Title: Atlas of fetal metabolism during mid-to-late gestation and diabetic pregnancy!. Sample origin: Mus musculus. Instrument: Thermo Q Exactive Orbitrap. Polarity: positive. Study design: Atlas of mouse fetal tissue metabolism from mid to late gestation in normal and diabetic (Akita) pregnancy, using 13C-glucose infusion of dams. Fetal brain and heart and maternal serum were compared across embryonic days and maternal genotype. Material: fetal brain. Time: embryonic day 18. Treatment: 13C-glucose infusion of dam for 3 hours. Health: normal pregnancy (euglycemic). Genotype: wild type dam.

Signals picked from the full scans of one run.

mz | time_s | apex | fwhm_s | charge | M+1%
103.1231 | 896 | 5.7e3 | 252 | - | -
335.1562 | 896 | 4.3e3 | 32 | - | -
621.4428 | 899 | 7.2e3 | 25 | - | -
219.9884 | 899 | 5.2e3 | 206 | - | -
220.1768 | 899 | 5.2e3 | 95 | - | -
447.3448 | 899 | 5.0e3 | 32 | - | -
275.0899 | 903 | 2.8e4 | 275 | - | -
621.3166 | 903 | 7.8e3 | 46 | - | -
123.0069 | 903 | 6.2e3 | 286 | - | -
287.2205 | 903 | 5.0e3 | 25 | - | -
127.0751 | 903 | 4.7e3 | 92 | - | -
291.0674 | 906 | 1.7e4 | 275 | - | -
239.9633 | 906 | 1.0e4 | 286 | - | -
203.0521 | 906 | 7.2e3 | 220 | - | -
143.0698 | 906 | 6.3e3 | 289 | - | -
192.1589 | 906 | 5.1e3 | 99 | - | -
213.1228 | 906 | 4.9e3 | 35 | - | -
212.1306 | 910 | 3.9e4 | 18 | - | -
304.9356 | 910 | 5.8e3 | 164 | - | -
621.5672 | 910 | 5.4e3 | 21 | - | -
445.1632 | 910 | 5.2e3 | 39 | - | -
244.9016 | 910 | 5.1e3 | 85 | - | -
199.0140 | 910 | 4.0e3 | 35 | - | -
253.1465 | 913 | 5.4e3 | 74 | - | -
244.2261 | 913 | 5.0e3 | 32 | - | -
260.9110 | 913 | 4.3e3 | 14 | - | -
212.0594 | 917 | 4.4e4 | 64 | - | -
209.0684 | 917 | 2.2e4 | 258 | - | -
290.0335 | 917 | 1.5e4 | 292 | - | -
230.1740 | 917 | 5.5e3 | 49 | - | -
299.3044 | 917 | 5.5e3 | 91 | - | -
200.9675 | 917 | 4.6e3 | 28 | - | -
212.0139 | 920 | 3.4e4 | 49 | - | -
340.0276 | 920 | 9.3e3 | 279 | - | -
432.8852 | 920 | 6.4e3 | 203 | - | -
331.9430 | 920 | 5.2e3 | 168 | - | -
284.2936 | 920 | 4.7e3 | 35 | - | -
175.1073 | 920 | 4.5e3 | 39 | - | -
212.0806 | 924 | 2.3e4 | 233 | - | -
223.9854 | 924 | 8.3e3 | 272 | - | -
226.1069 | 924 | 4.9e3 | 32 | - | -
104.0588 | 924 | 3.8e3 | 32 | - | -
205.1177 | 927 | 4.4e3 | 133 | - | -
272.2573 | 927 | 4.0e3 | 32 | - | -
212.0106 | 931 | 3.7e4 | 32 | - | -
118.1202 | 931 | 5.2e3 | 35 | - | -
342.1686 | 931 | 5.2e3 | 115 | - | -
377.9243 | 931 | 5.0e3 | 25 | - | -
227.1995 | 931 | 4.7e3 | 28 | - | -
91.0543 | 931 | 4.5e3 | 25 | - | -
150.0262 | 934 | 4.5e3 | 28 | - | -
193.0942 | 938 | 5.3e4 | 286 | - | -
274.0559 | 938 | 3.0e4 | 285 | - | -
163.0324 | 938 | 2.6e4 | 306 | - | -
212.0745 | 938 | 1.8e4 | 21 | - | -
221.0163 | 938 | 1.6e4 | 275 | - | -
96.9575 | 938 | 1.3e4 | 306 | - | -
269.0033 | 938 | 1.1e4 | 167 | - | -
245.0191 | 938 | 9.6e3 | 188 | - | -
256.9823 | 938 | 8.5e3 | 182 | - | -
280.9827 | 938 | 8.0e3 | 238 | - | -
277.0939 | 938 | 7.8e3 | 176 | - | -
152.0701 | 938 | 7.3e3 | 214 | - | -
199.9894 | 938 | 7.0e3 | 139 | - | -
275.9771 | 938 | 6.7e3 | 182 | - | -
536.1628 | 938 | 6.5e3 | 56 | - | -
103.0867 | 938 | 6.3e3 | 207 | - | -
140.0208 | 938 | 6.3e3 | 275 | - | -
445.1631 | 938 | 6.2e3 | 128 | - | -
226.1792 | 938 | 6.0e3 | 42 | - | -
454.8678 | 938 | 5.9e3 | 125 | - | -
437.9233 | 938 | 5.9e3 | 125 | - | -
353.2054 | 938 | 5.8e3 | 39 | - | -
225.0196 | 938 | 5.8e3 | 133 | - | -
217.0812 | 938 | 5.8e3 | 223 | - | -
161.0916 | 938 | 5.6e3 | 25 | - | -
207.0586 | 938 | 5.5e3 | 39 | - | -
135.0801 | 938 | 5.3e3 | 42 | - | -
190.9568 | 938 | 4.9e3 | 21 | - | -
185.0764 | 938 | 4.9e3 | 31 | - | -
124.0435 | 938 | 4.9e3 | 24 | - | -
197.0082 | 941 | 1.4e4 | 269 | - | -
198.0162 | 941 | 5.4e3 | 46 | - | -
110.0601 | 941 | 5.2e3 | 63 | - | -
212.1142 | 949 | 2.0e4 | 28 | - | -
142.0514 | 949 | 6.4e3 | 259 | - | -
240.0471 | 949 | 4.4e3 | 53 | - | -
212.0727 | 952 | 1.8e4 | 21 | - | -
136.9458 | 952 | 5.7e3 | 262 | - | -
267.9755 | 952 | 5.7e3 | 88 | - | -
118.0818 | 952 | 5.1e3 | 251 | - | -
181.1217 | 952 | 4.8e3 | 28 | - | -
370.9806 | 956 | 7.2e3 | 189 | - | -
221.0226 | 956 | 5.4e3 | 161 | - | -
153.0502 | 956 | 5.4e3 | 18 | - | -
331.0008 | 956 | 5.0e3 | 28 | - | -
245.1488 | 956 | 4.7e3 | 42 | - | -
212.1298 | 959 | 4.3e4 | 52 | - | -
212.1172 | 959 | 1.2e4 | 25 | - | -
202.0679 | 959 | 1.1e4 | 289 | - | -
403.9362 | 959 | 8.2e3 | 167 | - | -
312.9990 | 959 | 7.5e3 | 262 | - | -
213.1228 | 959 | 5.5e3 | 52 | - | -
709.9320 | 963 | 5.1e3 | 28 | - | -
545.9966 | 966 | 7.0e3 | 125 | - | -
155.9897 | 966 | 5.6e3 | 56 | - | -
183.1374 | 966 | 5.4e3 | 95 | - | -
452.8787 | 966 | 5.1e3 | 111 | - | -
223.9792 | 966 | 5.0e3 | 74 | - | -
284.2937 | 966 | 4.7e3 | 25 | - | -
81.0451 | 966 | 4.5e3 | 28 | - | -
200.9675 | 966 | 4.4e3 | 28 | - | -
373.9436 | 970 | 7.7e3 | 175 | - | -
709.7901 | 970 | 5.9e3 | 24 | - | -
346.9804 | 973 | 1.9e4 | 192 | - | -
190.1433 | 973 | 6.8e3 | 274 | - | -
78.9561 | 973 | 4.4e3 | 24 | - | -
212.1221 | 976 | 1.9e4 | 52 | - | -
337.9392 | 976 | 7.2e3 | 181 | - | -
450.0084 | 976 | 6.7e3 | 163 | - | -
447.3449 | 976 | 5.3e3 | 124 | - | -
281.9695 | 976 | 4.8e3 | 150 | - | -
272.2574 | 976 | 4.4e3 | 24 | - | -
382.1986 | 980 | 6.1e3 | 63 | - | -
137.9799 | 980 | 5.0e3 | 72 | - | -
250.9932 | 983 | 2.2e4 | 210 | - | -
259.9618 | 983 | 6.5e3 | 220 | - | -
536.1630 | 983 | 5.1e3 | 103 | - | -
220.1768 | 983 | 4.7e3 | 52 | - | -
104.0593 | 983 | 4.3e3 | 34 | - | -
76.0397 | 983 | 4.0e3 | 31 | - | -
212.0132 | 987 | 4.2e4 | 55 | - | -
244.2261 | 987 | 4.4e3 | 31 | - | -
251.9771 | 990 | 1.7e4 | 217 | - | -
375.9358 | 990 | 1.4e4 | 195 | - | -
110.0600 | 990 | 5.1e3 | 44 | - | -
135.0801 | 990 | 4.9e3 | 65 | - | -
353.2054 | 990 | 4.9e3 | 69 | - | -
198.0004 | 997 | 3.2e4 | 223 | - | -
216.0473 | 997 | 6.1e3 | 152 | - | -
149.0593 | 997 | 5.7e3 | 163 | - | -
226.1791 | 997 | 5.1e3 | 69 | - | -
284.1955 | 997 | 4.5e3 | 34 | - | -
255.2308 | 997 | 4.3e3 | 31 | - | -
277.9564 | 1001 | 8.4e3 | 164 | - | -
212.0106 | 1004 | 2.8e4 | 20 | - | -
374.9019 | 1004 | 1.7e4 | 202 | - | -
378.8992 | 1004 | 1.2e4 | 209 | - | -
375.9238 | 1004 | 5.0e3 | 34 | - | -
240.0471 | 1004 | 4.8e3 | 45 | - | -
274.9928 | 1007 | 2.5e4 | 210 | - | -
325.9593 | 1007 | 8.0e3 | 181 | - | -
124.0430 | 1007 | 7.4e3 | 55 | - | -
199.9793 | 1007 | 7.1e3 | 164 | - | -
212.1263 | 1011 | 4.4e4 | 17 | - | -
212.1773 | 1011 | 4.0e4 | 55 | - | -
212.0681 | 1011 | 1.2e4 | 45 | - | -
260.9967 | 1011 | 7.5e3 | 174 | - | -
257.9664 | 1011 | 6.1e3 | 171 | - | -
286.2001 | 1011 | 4.8e3 | 45 | - | -
267.9755 | 1011 | 4.8e3 | 31 | - | -
297.9589 | 1014 | 2.9e4 | 230 | - | -
203.9929 | 1014 | 7.7e3 | 167 | - | -
300.1932 | 1014 | 7.2e3 | 191 | - | -
351.9359 | 1018 | 2.2e4 | 213 | - | -
173.0164 | 1018 | 1.4e4 | 181 | - | -
437.8967 | 1018 | 6.4e3 | 97 | - | -
212.1143 | 1021 | 1.7e4 | 51 | - | -
247.9819 | 1021 | 1.2e4 | 195 | - | -
233.9668 | 1021 | 1.1e4 | 178 | - | -
156.0022 | 1021 | 7.8e3 | 146 | - | -
162.0700 | 1021 | 7.1e3 | 195 | - | -
271.0892 | 1021 | 6.1e3 | 65 | - | -
223.9793 | 1021 | 5.3e3 | 52 | - | -
284.2935 | 1021 | 4.8e3 | 24 | - | -
182.1170 | 1021 | 4.5e3 | 24 | - | -
219.9701 | 1021 | 4.5e3 | 66 | - | -
212.1737 | 1024 | 2.4e4 | 86 | - | -
174.0004 | 1024 | 1.6e4 | 191 | - | -
222.9456 | 1024 | 6.5e3 | 167 | - | -
163.0748 | 1024 | 5.9e3 | 271 | - | -
273.9589 | 1028 | 4.2e4 | 202 | - | -
219.9821 | 1028 | 3.6e4 | 219 | - | -
274.9429 | 1028 | 1.3e4 | 199 | - | -
356.0045 | 1028 | 9.3e3 | 279 | - | -
167.0463 | 1028 | 6.8e3 | 137 | - | -
118.0905 | 1028 | 4.9e3 | 104 | - | -
175.1072 | 1028 | 4.5e3 | 79 | - | -
94.0653 | 1028 | 3.8e3 | 31 | - | -
143.0392 | 1032 | 1.3e5 | 247 | - | -
197.0163 | 1032 | 6.8e4 | 220 | - | -
122.0061 | 1032 | 4.7e4 | 306 | - | -
137.9834 | 1032 | 4.1e4 | 306 | - | -
215.9727 | 1032 | 1.4e4 | 149 | - | -
102.0130 | 1032 | 7.9e3 | 201 | - | -
282.9718 | 1032 | 7.0e3 | 188 | - | -
314.0480 | 1032 | 6.6e3 | 173 | - | -
155.9897 | 1032 | 5.3e3 | 45 | - | -
314.1781 | 1032 | 4.9e3 | 35 | - | -
212.0606 | 1035 | 4.2e4 | 110 | - | -
418.8914 | 1035 | 1.4e4 | 209 | - | -
422.8633 | 1035 | 8.8e3 | 123 | - | -
261.9449 | 1035 | 8.4e3 | 283 | - | -
180.0022 | 1035 | 7.7e3 | 142 | - | -
205.1177 | 1035 | 5.0e3 | 45 | - | -
128.0816 | 1035 | 4.9e3 | 28 | - | -
359.9207 | 1039 | 1.0e4 | 166 | - | -
220.9186 | 1039 | 6.1e3 | 145 | - | -
81.0174 | 1039 | 5.9e3 | 292 | - | -
118.0723 | 1039 | 4.8e3 | 66 | - | -
399.1427 | 1039 | 4.7e3 | 21 | - | -
212.1264 | 1042 | 4.3e4 | 31 | - | -
196.9663 | 1042 | 1.1e4 | 166 | - | -
144.0425 | 1042 | 6.6e3 | 201 | - | -
299.9550 | 1042 | 5.6e3 | 72 | - | -
299.2569 | 1042 | 5.5e3 | 100 | - | -
250.1792 | 1042 | 4.9e3 | 90 | - | -
120.0235 | 1046 | 1.1e4 | 201 | - | -
157.0280 | 1046 | 1.1e4 | 323 | - | -
218.8947 | 1046 | 9.0e3 | 237 | - | -
168.0432 | 1046 | 8.5e3 | 225 | - | -
384.9038 | 1046 | 7.3e3 | 139 | - | -
161.0496 | 1046 | 5.3e3 | 48 | - | -
226.1068 | 1046 | 5.0e3 | 131 | - | -
192.1589 | 1046 | 4.8e3 | 128 | - | -
211.1688 | 1046 | 4.8e3 | 100 | - | -
227.1996 | 1046 | 4.1e3 | 48 | - | -
216.1951 | 1046 | 4.0e3 | 27 | - | -
195.9822 | 1049 | 2.8e4 | 184 | - | -
199.9954 | 1049 | 2.1e4 | 188 | - | -
212.1367 | 1049 | 1.7e4 | 35 | - | -
178.9681 | 1049 | 1.1e4 | 124 | - | -
294.0549 | 1049 | 7.0e3 | 139 | - | -
342.1685 | 1049 | 4.5e3 | 41 | - | -
300.9220 | 1052 | 9.7e3 | 195 | - | -
215.0756 | 1052 | 8.5e3 | 289 | - | -
103.0867 | 1052 | 5.3e3 | 31 | - | -
136.9494 | 1056 | 2.0e4 | 177 | - | -
340.9143 | 1056 | 1.9e4 | 163 | - | -
173.1280 | 1056 | 1.0e4 | 347 | - | -
126.0523 | 1056 | 1.0e4 | 212 | - | -
161.9983 | 1056 | 8.2e3 | 283 | - | -
202.9173 | 1056 | 6.4e3 | 265 | - | -
258.9276 | 1056 | 5.3e3 | 52 | - | -
200.2005 | 1056 | 5.3e3 | 69 | - | -
78.9561 | 1056 | 5.1e3 | 34 | - | -
331.0007 | 1056 | 4.9e3 | 75 | - | -
296.9249 | 1059 | 2.7e4 | 149 | - | -
198.9612 | 1059 | 1.5e4 | 76 | - | -
306.9274 | 1059 | 9.6e3 | 55 | - | -
214.9385 | 1059 | 5.8e3 | 41 | - | -
95.0398 | 1059 | 4.6e3 | 41 | - | -
218.9479 | 1062 | 3.2e4 | 76 | - | -
260.9110 | 1062 | 8.6e3 | 59 | - | -
244.9016 | 1062 | 8.2e3 | 48 | - | -
378.8726 | 1062 | 6.4e3 | 86 | - | -
278.9270 | 1062 | 6.3e3 | 59 | - | -
111.0804 | 1062 | 5.8e3 | 96 | - | -
284.9260 | 1062 | 5.7e3 | 45 | - | -
300.9088 | 1062 | 5.5e3 | 31 | - | -
120.9721 | 1066 | 5.4e4 | 296 | 1 | 14
162.9285 | 1066 | 3.4e4 | 248 | - | -
212.0103 | 1066 | 2.5e4 | 34 | - | -
166.9744 | 1066 | 1.4e4 | 275 | - | -
298.9207 | 1066 | 8.3e3 | 79 | - | -
200.9502 | 1066 | 6.6e3 | 45 | - | -
524.8552 | 1066 | 5.9e3 | 31 | - | -
146.9251 | 1066 | 5.2e3 | 31 | - | -
244.9332 | 1066 | 4.7e3 | 17 | - | -
353.2056 | 1066 | 4.7e3 | 24 | - | -
256.0580 | 1069 | 4.5e4 | 337 | - | -
203.9551 | 1069 | 3.5e4 | 293 | - | -
362.8962 | 1069 | 1.9e4 | 55 | - | -
406.8859 | 1069 | 1.6e4 | 41 | - | -
212.1136 | 1069 | 1.2e4 | 34 | - | -
262.9374 | 1069 | 1.2e4 | 76 | - | -
224.9405 | 1069 | 6.8e3 | 38 | - | -
204.1591 | 1069 | 5.7e3 | 152 | - | -
279.0922 | 1069 | 5.6e3 | 166 | - | -
321.9114 | 1069 | 5.5e3 | 86 | - | -
183.1374 | 1069 | 5.3e3 | 45 | - | -
220.1768 | 1069 | 5.0e3 | 52 | - | -
203.0521 | 1069 | 4.3e3 | 31 | - | -
164.9201 | 1069 | 4.2e3 | 21 | - | -
186.9435 | 1073 | 1.1e5 | 58 | 1 | 13
202.9210 | 1073 | 8.4e4 | 51 | - | -
164.9295 | 1073 | 4.8e4 | 62 | - | -
212.1771 | 1073 | 3.2e4 | 34 | - | -
296.0503 | 1073 | 2.2e4 | 55 | - | -
228.9502 | 1073 | 2.1e4 | 93 | - | -
212.0501 | 1073 | 1.6e4 | 21 | - | -
212.0740 | 1073 | 1.5e4 | 27 | - | -
264.9326 | 1073 | 1.2e4 | 45 | - | -
284.9192 | 1073 | 1.2e4 | 34 | - | -
328.9090 | 1073 | 1.1e4 | 45 | - | -
188.0267 | 1073 | 7.0e3 | 38 | - | -
125.0959 | 1073 | 4.0e3 | 27 | - | -
226.9356 | 1076 | 8.5e4 | 44 | 1 | 12
140.9710 | 1076 | 6.5e4 | 79 | - | -
268.8923 | 1076 | 4.9e4 | 41 | - | -
186.9113 | 1076 | 2.3e4 | 37 | - | -
184.9607 | 1076 | 1.8e4 | 89 | - | -
362.0216 | 1076 | 1.8e4 | 41 | - | -
340.0398 | 1076 | 1.6e4 | 48 | - | -
424.0217 | 1076 | 1.1e4 | 31 | - | -
280.9104 | 1076 | 9.7e3 | 41 | - | -
306.9010 | 1076 | 8.7e3 | 24 | - | -
252.0242 | 1076 | 6.1e3 | 21 | - | -
378.9034 | 1076 | 5.6e3 | 14 | - | -
240.9424 | 1076 | 4.8e3 | 14 | - | -
292.9070 | 1080 | 6.6e4 | 27 | 1 | 14
484.8934 | 1080 | 5.2e4 | 27 | - | -
206.9427 | 1080 | 4.8e4 | 41 | - | -
358.8784 | 1080 | 4.1e4 | 27 | 1 | 16
180.9634 | 1080 | 3.4e4 | 34 | - | -
308.8846 | 1080 | 2.9e4 | 27 | - | -
250.9321 | 1080 | 2.5e4 | 58 | - | -
226.9035 | 1080 | 2.4e4 | 27 | - | -
266.8959 | 1080 | 1.5e4 | 20 | - | -
402.0140 | 1080 | 1.5e4 | 27 | - | -
204.9221 | 1080 | 9.2e3 | 41 | - | -
212.0684 | 1080 | 8.9e3 | 55 | - | -
480.8186 | 1080 | 8.0e3 | 14 | - | -
334.8727 | 1080 | 7.8e3 | 31 | - | -
310.9112 | 1080 | 5.5e3 | 21 | - | -
396.8738 | 1080 | 5.3e3 | 14 | - | -
288.2521 | 1080 | 4.8e3 | 31 | - | -
398.8710 | 1083 | 3.3e4 | 24 | - | -
312.9060 | 1083 | 3.2e4 | 20 | - | -
464.8426 | 1083 | 3.0e4 | 24 | - | -
212.1743 | 1083 | 2.6e4 | 20 | - | -
378.8777 | 1083 | 2.2e4 | 20 | - | -
374.8557 | 1083 | 2.0e4 | 24 | - | -
530.8120 | 1083 | 2.0e4 | 17 | - | -
356.8957 | 1083 | 1.8e4 | 24 | - | -
414.8478 | 1083 | 1.5e4 | 24 | - | -
286.9271 | 1083 | 1.4e4 | 24 | - | -
570.8071 | 1083 | 1.2e4 | 27 | - | -
546.7903 | 1083 | 8.6e3 | 14 | - | -
440.8771 | 1083 | 8.4e3 | 24 | - | -
208.1904 | 1083 | 6.4e3 | 169 | - | -
139.0749 | 1083 | 5.5e3 | 21 | - | -
181.1217 | 1083 | 5.0e3 | 99 | - | -
444.8493 | 1086 | 1.5e4 | 24 | - | -
506.8491 | 1086 | 7.7e3 | 20 | - | -
201.1229 | 1086 | 6.3e3 | 303 | - | -
174.1483 | 1086 | 5.8e3 | 24 | - | -
261.1199 | 1090 | 3.2e4 | 323 | - | -
527.8845 | 1090 | 1.1e4 | 34 | - | -
90.1109 | 1090 | 8.4e3 | 295 | - | -
562.8152 | 1090 | 6.2e3 | 20 | - | -
678.7860 | 1090 | 5.8e3 | 13 | - | -
615.7945 | 1090 | 5.6e3 | 13 | - | -
147.1680 | 1090 | 5.2e3 | 31 | - | -
287.2205 | 1090 | 4.9e3 | 44 | - | -
548.8629 | 1093 | 1.1e5 | 34 | 1 | 9
446.8444 | 1093 | 7.0e4 | 34 | - | -
621.8540 | 1093 | 4.4e4 | 27 | - | -
705.8358 | 1093 | 4.0e4 | 27 | 1 | 16
508.8447 | 1093 | 3.4e4 | 34 | - | -
789.8182 | 1093 | 3.1e4 | 24 | - | -
614.8097 | 1093 | 2.5e4 | 31 | - | -
612.8355 | 1093 | 1.4e4 | 20 | - | -
749.7983 | 1093 | 1.0e4 | 20 | - | -
581.8360 | 1093 | 8.3e3 | 17 | - | -
728.3192 | 1093 | 7.6e3 | 17 | - | -
528.8852 | 1093 | 6.1e3 | 24 | - | -
340.8804 | 1097 | 1.5e5 | 34 | - | -
632.8448 | 1097 | 1.4e5 | 27 | 1 | 9
716.8267 | 1097 | 1.3e5 | 27 | 1 | 11
486.8627 | 1097 | 9.7e4 | 34 | 1 | 6
884.7911 | 1097 | 8.3e4 | 24 | 1 | 17
380.8729 | 1097 | 7.7e4 | 34 | - | -
654.8267 | 1097 | 7.2e4 | 27 | - | -
674.8358 | 1097 | 5.9e4 | 27 | 1 | 16
738.8084 | 1097 | 4.5e4 | 27 | - | -
968.7733 | 1097 | 4.5e4 | 27 | 1 | 21
72.0813 | 1097 | 4.4e4 | 302 | - | -
727.8175 | 1097 | 4.3e4 | 24 | - | -
663.8449 | 1097 | 4.3e4 | 27 | - | -
685.8265 | 1097 | 4.3e4 | 24 | - | -
822.7907 | 1097 | 4.0e4 | 27 | - | -
590.8536 | 1097 | 3.7e4 | 27 | - | -
811.8000 | 1097 | 3.4e4 | 24 | - | -
926.7824 | 1097 | 3.4e4 | 24 | - | -
906.7729 | 1097 | 3.3e4 | 27 | 1 | 17
601.8447 | 1097 | 3.2e4 | 27 | - | -
853.7909 | 1097 | 3.2e4 | 24 | - | -
747.8270 | 1097 | 3.0e4 | 24 | - | -
142.0051 | 1097 | 2.9e4 | 140 | - | -
937.7730 | 1097 | 2.8e4 | 24 | - | -
486.8367 | 1097 | 2.6e4 | 31 | - | -
696.8175 | 1097 | 2.2e4 | 20 | - | -
530.8283 | 1097 | 2.0e4 | 27 | - | -
559.8537 | 1097 | 1.9e4 | 27 | - | -
579.8629 | 1097 | 1.8e4 | 27 | - | -
128.9917 | 1097 | 1.8e4 | 17 | - | -
862.8097 | 1097 | 1.8e4 | 27 | - | -
946.7920 | 1097 | 1.7e4 | 27 | - | -
358.8912 | 1097 | 1.7e4 | 27 | - | -
